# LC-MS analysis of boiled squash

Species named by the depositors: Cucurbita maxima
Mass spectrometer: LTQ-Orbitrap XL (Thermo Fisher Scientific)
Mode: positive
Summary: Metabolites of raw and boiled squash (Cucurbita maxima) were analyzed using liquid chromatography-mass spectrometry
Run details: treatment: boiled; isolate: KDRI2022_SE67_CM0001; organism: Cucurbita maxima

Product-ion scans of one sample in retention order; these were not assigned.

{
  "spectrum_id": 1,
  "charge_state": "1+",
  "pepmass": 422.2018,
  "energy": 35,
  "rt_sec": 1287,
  "moz": [161.1419,165.1456,207.0235,225.1311,242.2157,242.9700,403.3708,404.4358],
  "I": [34,43,138,380,270,999,93,235]
}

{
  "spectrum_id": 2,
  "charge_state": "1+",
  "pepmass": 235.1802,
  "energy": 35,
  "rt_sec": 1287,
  "moz": [86.0684,87.1115],
  "I": [999,55]
}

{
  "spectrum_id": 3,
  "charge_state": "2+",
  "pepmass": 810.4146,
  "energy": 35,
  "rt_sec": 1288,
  "moz": [308.1925,456.2418,538.3669,665.8477,666.5864,671.1531,680.0389,681.0153,722.4365,723.1312,727.4210,728.1939,736.3407,737.0216,737.9988,788.0231,788.9918,792.7974,793.7598,994.3831,1065.4390,1066.4321,1164.4468,1165.5066,1166.6106,1221.4658,1222.5063,1223.4819],
  "I": [44,31,30,153,136,29,904,114,115,92,37,53,999,787,29,242,47,67,103,70,134,86,322,195,38,134,107,33]
}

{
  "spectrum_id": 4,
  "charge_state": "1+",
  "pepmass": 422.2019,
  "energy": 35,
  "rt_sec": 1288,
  "moz": [161.1538,165.1355,207.0663,225.1004,237.0738,241.8915,242.8763,260.9952,291.1370,353.3789,354.0601,376.2407,403.4300,404.3873,410.4287],
  "I": [28,30,130,313,50,154,999,21,27,27,35,30,33,181,35]
}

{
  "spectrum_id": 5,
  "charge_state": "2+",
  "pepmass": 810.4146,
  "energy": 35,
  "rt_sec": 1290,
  "moz": [308.1786,456.2479,538.3613,666.0852,666.9431,679.7806,680.4857,681.5489,722.5671,723.4586,727.3431,727.9875,736.3490,737.0523,787.8326,788.5800,793.1446,793.9346,994.3076,995.4097,1065.3829,1066.4852,1164.4821,1165.4886,1166.4661,1221.4766,1222.4712,1358.5930],
  "I": [43,37,32,214,45,497,446,22,197,38,31,56,999,693,161,125,119,64,73,32,132,71,282,187,50,127,84,27]
}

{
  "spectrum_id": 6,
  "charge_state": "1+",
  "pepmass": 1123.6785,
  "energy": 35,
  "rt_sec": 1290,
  "moz": [863.5156,994.5483,1037.5016,1065.5608,1066.5516,1095.5977,1105.6047],
  "I": [22,71,45,999,21,41,237]
}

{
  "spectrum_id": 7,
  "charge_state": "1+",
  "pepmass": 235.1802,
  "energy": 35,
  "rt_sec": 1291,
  "moz": [86.0698,87.0381],
  "I": [999,55]
}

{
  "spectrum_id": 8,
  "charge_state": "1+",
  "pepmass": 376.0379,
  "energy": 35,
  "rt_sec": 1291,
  "moz": [307.9170,309.0332],
  "I": [999,63]
}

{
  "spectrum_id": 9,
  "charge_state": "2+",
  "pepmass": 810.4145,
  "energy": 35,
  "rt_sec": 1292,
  "moz": [308.1922,666.0358,666.9362,679.3379,680.0445,680.9567,722.3580,723.0349,727.7475,736.5444,737.3960,780.3130,788.1003,789.0539,793.1837,794.0468,994.4590,1065.4597,1066.5680,1164.4641,1165.5314,1166.6125,1221.4763,1222.5221],
  "I": [33,116,23,24,472,77,78,63,54,999,142,23,146,22,73,33,55,80,33,202,102,30,91,61]
}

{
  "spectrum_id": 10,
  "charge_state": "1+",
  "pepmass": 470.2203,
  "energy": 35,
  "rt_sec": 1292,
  "moz": [137.1020,165.0565,183.1352,239.2819,257.1688,267.2063,269.1873,275.1896,285.1504,287.2855,303.2168,313.1930,331.1275,406.2577,418.3790,424.2279,434.1952,452.1950],
  "I": [46,77,29,31,101,47,25,214,191,20,69,154,262,75,42,51,120,999]
}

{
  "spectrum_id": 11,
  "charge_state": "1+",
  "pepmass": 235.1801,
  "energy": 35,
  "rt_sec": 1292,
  "moz": [86.0421,87.0997],
  "I": [999,56]
}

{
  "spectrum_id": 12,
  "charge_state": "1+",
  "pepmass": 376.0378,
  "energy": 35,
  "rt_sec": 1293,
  "moz": [307.9153,308.9540],
  "I": [999,48]
}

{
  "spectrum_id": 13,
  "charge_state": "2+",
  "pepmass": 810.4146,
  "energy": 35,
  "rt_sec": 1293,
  "moz": [308.2281,666.0646,667.0273,680.0336,680.9893,722.5975,723.5542,727.3826,728.0741,736.0912,736.7187,788.0610,788.9327,792.6848,793.2878,794.1081,994.3892,995.3398,1065.3994,1066.4363,1164.4087,1165.4802,1166.5238,1221.4821,1222.4558],
  "I": [21,112,30,487,63,142,21,23,45,93,999,160,37,22,46,29,43,22,79,46,174,93,35,90,49]
}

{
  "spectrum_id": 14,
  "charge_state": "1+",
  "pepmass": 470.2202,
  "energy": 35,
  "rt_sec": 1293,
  "moz": [137.0968,165.0247,183.0392,239.1292,257.1815,267.1148,275.1972,285.1619,287.2212,303.0782,313.2526,331.1212,349.2345,406.2722,416.1979,418.3123,424.3109,434.1965,452.1744],
  "I": [41,88,22,31,91,48,195,184,23,64,141,283,21,76,24,39,57,131,999]
}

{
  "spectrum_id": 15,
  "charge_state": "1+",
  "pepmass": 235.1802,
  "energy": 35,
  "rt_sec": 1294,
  "moz": [86.0372,87.0890],
  "I": [999,53]
}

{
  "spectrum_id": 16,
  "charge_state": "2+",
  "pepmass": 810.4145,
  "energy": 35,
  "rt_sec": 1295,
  "moz": [308.2161,439.1770,456.2218,555.2443,666.0801,679.7689,680.4031,681.0300,722.5930,723.4517,727.4401,728.0767,736.3636,737.0594,787.9987,788.8509,793.0593,793.8332,994.3762,995.3716,1065.3860,1066.4207,1164.5181,1165.5215,1166.5731,1221.5074,1222.5884,1358.5277],
  "I": [33,27,32,30,196,467,357,99,194,45,30,52,999,731,245,68,99,58,67,38,110,52,305,184,49,131,91,27]
}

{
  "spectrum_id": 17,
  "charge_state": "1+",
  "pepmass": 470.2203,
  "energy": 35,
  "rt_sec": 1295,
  "moz": [137.1611,164.9473,183.0491,239.2446,257.2819,267.1908,269.2914,275.1978,285.1642,303.1177,313.1432,331.2452,406.2558,416.3262,418.3045,424.1995,434.1807,452.2401],
  "I": [47,87,26,30,100,60,23,195,200,72,160,282,78,24,34,61,140,999]
}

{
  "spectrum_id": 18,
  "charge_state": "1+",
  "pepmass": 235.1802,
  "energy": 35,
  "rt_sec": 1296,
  "moz": [86.0608,87.0962],
  "I": [999,59]
}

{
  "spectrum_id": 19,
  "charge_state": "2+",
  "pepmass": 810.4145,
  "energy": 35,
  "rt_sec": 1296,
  "moz": [308.2351,421.2829,456.2450,666.0485,666.9611,679.8514,680.5444,722.6006,727.3182,727.9664,735.9064,736.7020,787.7872,788.5906,793.0968,794.0718,994.3465,995.4128,1065.3616,1066.3934,1164.4900,1165.4968,1166.5867,1221.4570,1222.4720],
  "I": [26,20,20,121,28,291,226,128,22,30,53,999,96,80,74,26,46,22,78,40,184,106,26,78,59]
}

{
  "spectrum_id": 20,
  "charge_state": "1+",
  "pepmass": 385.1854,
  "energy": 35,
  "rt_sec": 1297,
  "moz": [137.1341,223.1067,367.2463],
  "I": [51,999,27]
}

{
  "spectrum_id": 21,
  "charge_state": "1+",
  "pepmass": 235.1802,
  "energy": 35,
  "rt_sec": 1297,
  "moz": [86.0406,87.1073],
  "I": [999,59]
}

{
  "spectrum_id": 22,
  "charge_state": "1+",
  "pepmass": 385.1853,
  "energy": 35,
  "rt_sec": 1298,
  "moz": [137.1190,223.1018],
  "I": [29,999]
}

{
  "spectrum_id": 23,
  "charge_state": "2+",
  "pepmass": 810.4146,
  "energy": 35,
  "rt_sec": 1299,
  "moz": [308.2112,439.1825,456.2621,538.2802,665.9680,679.7670,680.4292,722.5010,727.6578,736.2856,736.9009,787.4833,788.1619,792.7216,793.3815,801.7546,994.3408,1065.4141,1066.5225,1164.5095,1165.5342,1221.4484,1222.5842],
  "I": [39,22,27,28,207,544,137,148,81,999,274,28,168,54,83,91,59,119,27,323,77,139,42]
}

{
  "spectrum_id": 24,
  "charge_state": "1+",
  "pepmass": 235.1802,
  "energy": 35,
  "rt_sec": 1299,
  "moz": [86.0598,87.1268],
  "I": [999,58]
}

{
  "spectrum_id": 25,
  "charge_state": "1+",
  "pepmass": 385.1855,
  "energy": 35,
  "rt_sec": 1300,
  "moz": [137.0627,223.0930],
  "I": [24,999]
}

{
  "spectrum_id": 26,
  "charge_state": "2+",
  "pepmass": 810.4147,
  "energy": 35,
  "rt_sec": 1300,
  "moz": [308.2350,456.2365,665.9794,679.7755,680.4099,722.5314,727.5884,736.4700,788.0080,793.1881,801.3400,801.9573,994.3042,1065.4163,1066.5647,1164.5413,1165.4849,1221.4780,1222.5027],
  "I": [23,24,151,408,113,131,45,999,220,93,29,50,51,106,27,243,72,107,37]
}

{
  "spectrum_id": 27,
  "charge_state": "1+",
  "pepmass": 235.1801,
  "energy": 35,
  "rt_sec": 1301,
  "moz": [86.0305,87.0412],
  "I": [999,44]
}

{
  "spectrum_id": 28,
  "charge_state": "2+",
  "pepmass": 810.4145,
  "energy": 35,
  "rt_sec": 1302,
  "moz": [308.3274,456.1252,665.7967,666.5226,679.8564,680.4760,681.5097,722.6063,723.5135,727.4937,728.1492,736.5433,737.5132,788.0458,788.9537,793.1161,794.1232,994.2664,1065.3569,1066.4414,1164.4673,1165.5144,1166.5852,1221.5522,1222.5266],
  "I": [27,27,63,71,268,276,25,138,24,36,40,999,113,171,27,74,38,41,93,47,198,106,26,103,59]
}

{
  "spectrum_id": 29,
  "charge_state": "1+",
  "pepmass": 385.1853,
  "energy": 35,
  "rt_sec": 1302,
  "moz": [223.1997,295.0729,340.2300,359.7105,367.1850],
  "I": [999,38,24,21,86]
}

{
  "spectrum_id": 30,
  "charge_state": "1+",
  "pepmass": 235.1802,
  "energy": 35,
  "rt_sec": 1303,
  "moz": [86.0444,87.1256],
  "I": [999,59]
}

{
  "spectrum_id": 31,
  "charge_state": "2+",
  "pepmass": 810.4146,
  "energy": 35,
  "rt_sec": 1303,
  "moz": [308.2685,456.2532,538.3117,665.9171,666.5748,679.7905,680.5192,722.3365,723.0693,727.6983,736.3360,737.0491,738.0395,788.0781,789.0202,792.7957,793.6544,994.3801,995.4307,1065.4312,1066.5020,1164.5105,1165.5383,1166.5989,1221.4760,1222.5240,1223.4995,1358.5770],
  "I": [56,29,29,147,102,522,460,113,128,70,999,824,33,255,39,56,114,48,29,149,71,337,158,57,136,103,32,29]
}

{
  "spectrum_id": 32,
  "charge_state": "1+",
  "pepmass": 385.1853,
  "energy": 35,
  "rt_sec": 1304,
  "moz": [137.0825,148.9361,203.1446,223.2125,228.8768,265.3130,295.0422,325.1048,330.9698,340.0823,366.1966,367.1749,378.8776],
  "I": [58,28,23,999,37,24,89,26,50,26,26,253,32]
}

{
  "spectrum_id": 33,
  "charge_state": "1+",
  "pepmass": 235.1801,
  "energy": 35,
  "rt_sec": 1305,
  "moz": [86.0106,87.0903],
  "I": [999,55]
}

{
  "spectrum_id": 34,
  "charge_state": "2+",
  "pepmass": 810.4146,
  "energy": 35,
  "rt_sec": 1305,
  "moz": [308.2016,439.2361,666.1864,679.7104,680.4928,722.4106,723.0416,727.5203,728.3196,736.5458,737.4324,787.8045,788.5590,792.8050,793.6033,994.4200,995.4853,1065.4377,1066.4573,1163.9385,1164.5439,1165.4878,1166.4775,1221.4359,1222.4829],
  "I": [30,23,138,339,314,78,76,38,22,999,166,92,115,36,63,41,23,102,47,20,189,135,41,78,53]
}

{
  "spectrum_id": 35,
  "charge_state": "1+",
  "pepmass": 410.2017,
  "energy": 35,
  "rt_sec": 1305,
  "moz": [163.0303,288.8412,306.2416,306.9972,323.7213,324.7921,341.9612,356.9345,374.4290,375.1188,392.3831],
  "I": [61,190,164,999,59,613,184,62,23,89,29]
}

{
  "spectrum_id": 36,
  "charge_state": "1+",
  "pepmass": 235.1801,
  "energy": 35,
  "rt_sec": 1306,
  "moz": [86.0244,87.0360],
  "I": [999,63]
}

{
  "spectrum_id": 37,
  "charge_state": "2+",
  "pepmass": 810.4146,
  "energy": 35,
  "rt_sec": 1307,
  "moz": [308.0859,456.2120,538.1070,555.2596,665.8577,666.5501,679.7564,680.5670,722.6176,723.3783,727.6957,736.3712,737.0538,787.8569,788.6018,793.1921,794.0844,994.3069,995.4177,1065.3468,1066.4524,1067.5752,1164.5076,1165.4943,1166.4703,1221.5210,1222.5099,1223.5603],
  "I": [38,37,28,26,137,127,441,444,199,33,75,999,730,144,124,99,56,65,32,124,89,26,283,173,51,120,90,29]
}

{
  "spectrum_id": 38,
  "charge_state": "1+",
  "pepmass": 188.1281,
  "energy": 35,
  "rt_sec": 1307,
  "moz": [123.9889,170.0759],
  "I": [56,999]
}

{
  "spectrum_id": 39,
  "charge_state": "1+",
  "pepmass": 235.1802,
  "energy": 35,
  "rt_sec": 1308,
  "moz": [86.0545,87.0534],
  "I": [999,47]
}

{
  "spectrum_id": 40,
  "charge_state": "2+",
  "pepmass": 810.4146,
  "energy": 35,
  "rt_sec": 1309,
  "moz": [308.2256,439.1241,538.3866,666.0633,667.0158,679.7698,680.4877,722.6089,723.4355,727.6401,728.4188,736.3304,737.0347,780.3021,787.7745,788.5366,793.2139,794.0557,994.3445,995.3751,1065.3834,1066.4432,1164.4828,1165.5347,1166.5863,1221.4243,1222.5276,1358.5542],
  "I": [42,28,27,211,36,470,440,196,40,60,32,999,774,30,137,166,112,53,63,30,128,63,309,186,58,121,79,26]
}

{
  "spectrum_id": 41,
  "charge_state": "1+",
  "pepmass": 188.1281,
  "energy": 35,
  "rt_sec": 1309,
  "moz": [124.0757,170.1188],
  "I": [42,999]
}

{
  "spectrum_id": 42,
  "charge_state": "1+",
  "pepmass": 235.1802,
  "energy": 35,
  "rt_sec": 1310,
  "moz": [86.0298,87.1329],
  "I": [999,59]
}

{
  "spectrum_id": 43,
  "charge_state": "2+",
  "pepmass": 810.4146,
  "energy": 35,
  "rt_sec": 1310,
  "moz": [308.1851,439.1979,456.2546,666.1348,667.0073,679.8180,680.5707,681.5283,722.3976,723.0999,727.6229,728.4593,736.2826,737.0892,787.8292,788.4375,789.0471,792.8237,793.6291,994.3504,1065.3967,1066.4543,1164.4426,1165.5254,1166.5364,1221.5010,1222.4908,1223.5625],
  "I": [49,29,30,250,34,567,404,37,119,126,116,32,999,886,170,112,62,39,106,78,117,66,287,233,55,126,81,32]
}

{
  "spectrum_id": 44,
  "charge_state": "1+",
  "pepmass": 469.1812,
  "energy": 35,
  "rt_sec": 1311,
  "moz": [325.2364,349.2214,415.2179,433.0364,451.2650],
  "I": [75,111,92,337,999]
}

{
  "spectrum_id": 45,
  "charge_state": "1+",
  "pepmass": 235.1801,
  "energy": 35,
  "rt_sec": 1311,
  "moz": [86.0364,87.1124],
  "I": [999,59]
}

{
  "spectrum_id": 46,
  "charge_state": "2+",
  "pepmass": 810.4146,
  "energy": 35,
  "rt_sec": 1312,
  "moz": [308.1435,666.0887,666.9869,679.8156,680.4922,722.6548,727.3812,728.1376,736.5671,737.4821,788.2054,792.7983,793.6059,994.3841,1065.5194,1066.4846,1164.3866,1165.4731,1166.5029,1221.4734,1222.5029],
  "I": [25,146,29,262,282,136,26,43,999,102,173,28,73,41,81,40,179,102,40,83,56]
}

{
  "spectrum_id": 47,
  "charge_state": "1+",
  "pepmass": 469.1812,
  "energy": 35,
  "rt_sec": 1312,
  "moz": [325.2139,349.1534,415.0324,433.0580,451.1945],
  "I": [65,112,91,360,999]
}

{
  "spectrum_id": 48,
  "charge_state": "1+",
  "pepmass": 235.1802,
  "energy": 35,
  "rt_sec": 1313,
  "moz": [86.0182,87.1442],
  "I": [999,53]
}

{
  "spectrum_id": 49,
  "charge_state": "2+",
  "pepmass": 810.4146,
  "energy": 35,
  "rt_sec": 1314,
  "moz": [308.2401,665.7715,666.4756,680.0228,681.0053,722.3915,723.0871,727.6021,736.5182,737.4852,780.0018,788.0627,789.0400,793.2511,794.0097,994.3957,1065.4089,1066.4552,1164.4890,1165.5254,1166.4771,1221.4956,1222.6143],
  "I": [29,64,59,541,90,75,85,37,999,174,21,160,25,61,40,44,94,44,190,115,35,78,55]
}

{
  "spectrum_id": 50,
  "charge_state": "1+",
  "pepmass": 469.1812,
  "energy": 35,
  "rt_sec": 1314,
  "moz": [307.2910,325.2498,349.1345,415.1599,433.0970,451.0999],
  "I": [21,63,73,81,272,999]
}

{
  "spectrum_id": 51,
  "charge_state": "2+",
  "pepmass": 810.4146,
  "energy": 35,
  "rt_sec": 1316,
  "moz": [308.1879,421.2354,456.2108,538.3071,555.1568,665.9381,666.5561,671.1295,679.7402,680.5059,681.3881,722.4166,723.0641,727.7479,736.2892,736.9835,788.0963,788.9618,793.2938,994.3553,995.3876,1065.4022,1066.4703,1164.4275,1165.5381,1166.6154,1221.4999,1222.5295],
  "I": [52,29,32,31,30,169,115,32,574,487,34,119,134,116,999,927,243,53,142,69,53,163,75,371,227,58,158,94]
}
